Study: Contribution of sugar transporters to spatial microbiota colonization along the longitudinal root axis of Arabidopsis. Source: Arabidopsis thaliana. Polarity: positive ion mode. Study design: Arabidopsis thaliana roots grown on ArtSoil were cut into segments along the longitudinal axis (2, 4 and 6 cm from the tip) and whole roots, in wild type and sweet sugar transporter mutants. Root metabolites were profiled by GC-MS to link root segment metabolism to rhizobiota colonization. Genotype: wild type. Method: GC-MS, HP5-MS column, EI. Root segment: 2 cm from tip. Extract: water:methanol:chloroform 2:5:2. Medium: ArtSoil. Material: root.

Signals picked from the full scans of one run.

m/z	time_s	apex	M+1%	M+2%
239.095	1277	7.7e3	15	-
205.103	1277	3.1e3	-	-
204.102	1278	1.7e4	-	-
217.103	1278	1.3e4	-	-
179.073	1278	2.8e3	16	-
191.092	1278	3.3e3	-	-
129.073	1278	3.3e3	-	-
254.021	1280	3.5e3	-	-
327.032	1281	6.6e3	-	-
207.163	1281	2.6e3	-	-
326.974	1281	8.9e3	33	-
400.994	1281	8.7e3	38	-
324.993	1281	6.4e3	34	-
296.107	1281	5.4e3	-	-
399.012	1281	4.4e3	37	-
279.074	1281	3.9e3	33	-
133.047	1281	3.8e3	-	-
339.044	1281	3.7e3	-	-
225.049	1281	3.1e3	-	-
475.012	1281	2.9e3	-	-
460.963	1281	2.8e3	-	-
295.107	1282	1.5e4	29	18
415.044	1282	1.0e4	36	30
369.126	1282	9.1e3	34	21
577.130	1282	3.8e3	-	-
299.074	1282	2.7e3	31	-
578.134	1282	2.6e3	-	-
489.066	1282	2.5e3	-	-
267.008	1282	1.1e4	27	-
192.998	1282	2.9e3	-	-
193.002	1283	2.6e3	-	-
254.023	1284	3.2e3	-	-
343.039	1284	2.7e3	-	-
267.008	1285	4.0e3	-	-
193.000	1286	2.7e3	-	-
192.997	1286	2.9e3	-	-
218.106	1289	2.6e3	-	-
105.036	1290	3.2e3	-	-
239.093	1290	6.2e3	21	-
137.062	1290	4.8e3	-	-
133.048	1290	4.0e3	-	-
331.156	1290	2.5e3	-	-
133.016	1290	6.7e3	-	-
189.079	1290	6.4e3	23	-
357.139	1290	4.8e3	30	-
361.172	1290	4.4e3	36	-
117.039	1290	4.3e3	-	-
74.049	1290	6.9e3	-	-
143.057	1290	3.1e3	-	-
157.069	1290	2.5e3	-	-
257.117	1290	2.5e3	-	-
129.074	1291	1.4e4	-	-
305.146	1291	9.2e3	34	16
129.038	1291	6.8e3	-	-
319.160	1291	6.5e3	36	16
327.031	1291	6.1e3	-	-
103.058	1291	5.8e3	-	-
343.161	1291	4.1e3	-	-
73.126	1291	3.8e3	10	-
233.104	1291	3.5e3	24	13
243.122	1291	3.4e3	28	-
293.145	1291	3.1e3	32	-
271.119	1291	3.0e3	30	-
155.058	1291	2.5e3	-	-
433.214	1291	1.4e4	43	24
289.132	1291	8.4e3	20	28
318.154	1291	8.2e3	-	-
593.271	1291	8.0e3	61	34
230.118	1291	4.9e3	-	-
169.071	1291	4.7e3	-	-
569.270	1291	4.2e3	52	37
683.322	1291	3.9e3	58	33
265.113	1291	2.9e3	-	-
523.265	1291	2.7e3	51	42
231.113	1291	2.5e3	-	-
343.042	1293	2.5e3	-	-
217.092	1294	7.5e3	-	-
133.017	1294	5.4e3	-	-
343.039	1300	2.8e3	-	-
217.090	1300	7.3e3	-	-
255.020	1301	2.8e3	-	-
217.094	1301	8.2e3	-	-
192.997	1301	3.6e3	-	-
267.013	1302	3.9e3	-	-
356.077	1303	2.9e3	-	-
295.108	1303	2.8e3	29	-
221.088	1304	7.3e3	-	-
328.038	1304	2.5e3	-	-
176.990	1304	2.6e3	-	-
156.009	1305	2.5e3	-	-
343.035	1306	3.4e3	-	-
327.031	1310	7.5e3	-	-
255.021	1310	2.8e3	-	-
293.139	1310	5.0e3	-	-
229.111	1310	3.5e3	-	-
294.123	1310	3.1e3	-	-
89.042	1310	2.6e3	-	-
119.000	1310	2.5e3	-	-
169.070	1311	2.2e4	17	-
243.126	1311	1.9e4	25	-
